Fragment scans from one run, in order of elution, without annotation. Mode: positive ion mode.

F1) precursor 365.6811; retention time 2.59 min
strong, >33%	167.0795	217.1344	244.1657
medium, 8-33%	70.0611	104.0510	120.0836	130.0807	147.1074	168.0879	173.1275	195.0766	215.0847	226.1561	245.1331	330.6726
weak, <8%	82.0531	129.1053	206.1073

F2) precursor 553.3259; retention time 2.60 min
strong, >33%	229.1529	326.2063
medium, 8-33%	147.0743	183.1520	200.1422	211.1492	212.0984	213.1155	227.0959	228.1345	230.1641	292.1325	327.2030	342.1442	412.4252	426.6688	439.1932	440.2200

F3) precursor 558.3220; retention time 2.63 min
strong, >33%	263.1396	360.1919
medium, 8-33%	264.1446	361.1939
weak, <8%	70.0625	166.0859	167.1153	169.1270	171.1480	195.1102	199.1449	214.1178	217.1329	229.1549	252.1182	326.2117	342.1553	362.2033

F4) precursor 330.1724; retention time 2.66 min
strong, >33%	120.0822	141.1005	169.0956	217.1320	298.1551
medium, 8-33%	70.0621	72.0769	84.0421	102.0532	118.0876	151.0903	170.0983	183.1079	190.0353	199.1141	245.1242	270.1590	299.1547

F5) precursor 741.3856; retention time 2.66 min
strong, >33%	183.1489	230.1155	240.1699	484.2867	512.2836
medium, 8-33%	133.0626	155.0837	211.1475	217.1392	229.1514	244.1341	246.1264	252.1339	313.1957	337.2196	338.2267	365.2208	366.2218

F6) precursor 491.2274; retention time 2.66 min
strong, >33%	104.0512	120.0790	201.1028	217.1352	229.1491	245.1273	263.1390	360.1832	376.1722
medium, 8-33%	70.0634	181.0965	218.1356	230.1010	246.1340	261.1237	264.1459	328.1635	330.1547

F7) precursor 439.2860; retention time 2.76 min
strong, >33%	183.1475	229.1556	326.2068
medium, 8-33%	211.1426	324.2255
weak, <8%	86.0899	151.1217	167.1168	184.1532	213.1279	217.1411	218.1379	230.1555	233.1309	273.1046	284.1374	327.2158	359.1852

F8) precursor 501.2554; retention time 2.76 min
strong, >33%	155.0795	213.0889	217.1323	230.1147	233.1306
medium, 8-33%	136.0733	156.0746	183.1515	188.1108	229.0919	231.1218	252.1392	261.1261	301.1930	318.1452	337.2208	387.1995	408.1889

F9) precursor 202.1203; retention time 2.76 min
strong, >33%	159.0667	202.1228
medium, 8-33%	158.0680	160.0725
weak, <8%	117.0609	120.0452	130.0621	131.0702	146.0524	147.0823	156.0826	161.0751	173.0942	174.1272	182.0632	185.0858	186.0931	188.0559

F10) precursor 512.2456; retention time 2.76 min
strong, >33%	136.0749	217.1326
medium, 8-33%	71.0677	91.0498	116.0700	218.1404	230.1113	233.1272	244.1133	245.1282	252.0972	256.1432	261.1292	309.1515	337.2310	343.1681	359.2039	394.6796

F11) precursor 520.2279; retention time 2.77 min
strong, >33%	391.6801	394.1913	475.7282	476.2328	476.7211
medium, 8-33%	226.1175	235.0704	272.1322	283.1176	310.1572	324.1537	376.1730	392.1833	408.1842	430.1890	466.7244	512.2138	512.7220

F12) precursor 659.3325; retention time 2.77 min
strong, >33%	169.0946	227.0998	344.1802
medium, 8-33%	70.0611	141.0993	186.0844	199.1079	217.1353	229.1463	279.0993	316.1625	326.1529	360.1885	361.2054	531.3065	558.2926	588.3041	659.3240

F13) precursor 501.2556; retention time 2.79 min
strong, >33%	183.1491	229.0968	230.1127
medium, 8-33%	70.0648	120.0802	136.0758	155.0814	183.0885	184.0758	213.0894	217.1314	233.1307	252.1355	261.1222	301.1911	337.2231	338.2272	365.2187

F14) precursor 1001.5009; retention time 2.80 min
strong, >33%	230.1129	337.2232	365.2170	594.3196
medium, 8-33%	155.0804	183.1507	217.1375	233.1338	245.1327	252.1342	261.1251	366.2248	408.1880	512.2894	577.2945	595.3289	772.4085	1001.5104

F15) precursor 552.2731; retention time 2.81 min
strong, >33%	211.1434	229.1556	439.1999	552.2801
medium, 8-33%	106.9977	183.1501	212.1348	230.1578	278.1207	278.2270	296.1399	317.1488	324.1454	337.2230	342.1398	342.2598	394.1862	440.2036

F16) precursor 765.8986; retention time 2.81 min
strong, >33%	229.1546
medium, 8-33%	155.0818	230.1545	337.2246	530.3037
weak, <8%	70.0634	156.0827	183.1572	217.1353	244.1314	252.1362	261.1200	274.1458	302.1507	376.2198	399.2080	531.2968	544.1810

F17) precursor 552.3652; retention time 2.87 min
strong, >33%	183.1471	229.1537
medium, 8-33%	92.0520	107.0568	148.0577	181.0924	181.1696	211.1508	212.1436	217.1348	231.1501	235.1483	239.1663	244.1308	324.2275	326.2128	389.8315	439.2892

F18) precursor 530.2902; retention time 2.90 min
strong, >33%	229.1536
medium, 8-33%	70.0572	155.0815	183.1494	230.1593	284.1352	302.1357	414.6811
weak, <8%	98.0923	197.1298	226.1749	227.1153	270.0792	274.1523	308.1547	349.0734	353.1822	403.6830

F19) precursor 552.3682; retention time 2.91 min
strong, >33%	183.1494	211.1425	229.1544
medium, 8-33%	212.1419	230.1536	247.9365	324.2322	368.4491	421.2821	439.1937	439.2956	488.0166	527.7712
weak, <8%	332.1350	342.2357	351.6744	388.1723	423.4495

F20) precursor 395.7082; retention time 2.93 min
strong, >33%	120.0808	136.0765	155.0798	217.1318	233.1237	245.1294	261.1208
medium, 8-33%	70.0611	92.0492	119.0488	183.1428	229.1584	234.1332	246.1267	262.1282	298.1557	302.1511	342.1888

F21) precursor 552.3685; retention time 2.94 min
strong, >33%	211.1424	229.1540
medium, 8-33%	183.1488	230.1566
weak, <8%	70.0611	86.0973	126.0491	184.1536	212.1425	306.2190	322.1694	324.2271	325.2318	342.2354	421.2780	439.2989

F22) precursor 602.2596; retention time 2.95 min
strong, >33%	217.1351	245.1295	340.1299
medium, 8-33%	70.0632	116.0652	167.0793	218.1376	257.0920	263.1435	360.1914	391.6842
weak, <8%	98.0608	244.1219	249.7869	350.9817	415.7074	448.6704	479.7026

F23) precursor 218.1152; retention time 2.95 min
strong, >33%	158.0589	159.0683	218.1148
medium, 8-33%	130.0630	162.0544	175.0611	186.0900	187.0925	216.1467
weak, <8%	116.0494	120.0522	144.0405	146.0560	147.0591	160.0726	163.0469	176.0587	200.0672

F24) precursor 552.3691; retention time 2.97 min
strong, >33%	183.1480	211.1448	229.1544
medium, 8-33%	70.0629	324.2242
weak, <8%	86.0939	116.0699	212.1477	230.1586	278.2160	342.2384	343.2353	421.2780	439.2828	552.3741

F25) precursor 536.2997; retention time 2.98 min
strong, >33%	229.1546	326.2057
medium, 8-33%	188.0634	198.1514	200.1032	207.0512	215.1450	244.1712	260.1166	262.0735	327.2137	340.0578	354.1412	365.2262	373.1255	381.1773	415.1356	462.2870

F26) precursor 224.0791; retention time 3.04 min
strong, >33%	179.0605	207.0561
medium, 8-33%	152.0496	171.0588	180.0657	181.0726	197.0773
weak, <8%	120.0451	125.0405	146.0540	153.0507	165.0879	170.0631	172.0474	177.0495	182.0803	196.0841	198.0706

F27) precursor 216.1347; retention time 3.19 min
strong, >33%	159.0685	216.1373
medium, 8-33%	160.0672	172.0764
weak, <8%	86.9093	120.0449	130.0648	145.0482	146.0556	158.0644	172.8842	175.0616	181.0493	186.0492	188.1154	198.9233

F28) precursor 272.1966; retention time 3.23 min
strong, >33%	159.0677	270.1895
medium, 8-33%	147.0665	160.0731	172.0861	173.0854	175.0603	185.0827	186.0840	189.0170	198.0881	199.0942	202.0913	224.0609	230.0735	231.1189	244.9342	254.1572

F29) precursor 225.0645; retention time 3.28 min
strong, >33%	179.0598
medium, 8-33%	152.0528	180.0611	197.0729	207.0594	225.0683
weak, <8%	119.0833	128.0448	147.0590	150.1125	153.0468	158.0557	160.0735	170.0576	171.0490	181.0839	183.0621	208.0635

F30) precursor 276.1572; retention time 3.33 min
strong, >33%	175.0626	258.1471
medium, 8-33%	146.0636	147.0612	159.0709	172.0724	174.0554	176.0684	177.0749	184.0764	188.0915	196.0662	198.0909	199.1035	252.0180	259.1476	274.1838	276.1548

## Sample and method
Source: Pseudomonas aeruginosa
Instrument: microTOF LC
Strain: PA14
Extract: ethyl acetate/methanol
Genotype: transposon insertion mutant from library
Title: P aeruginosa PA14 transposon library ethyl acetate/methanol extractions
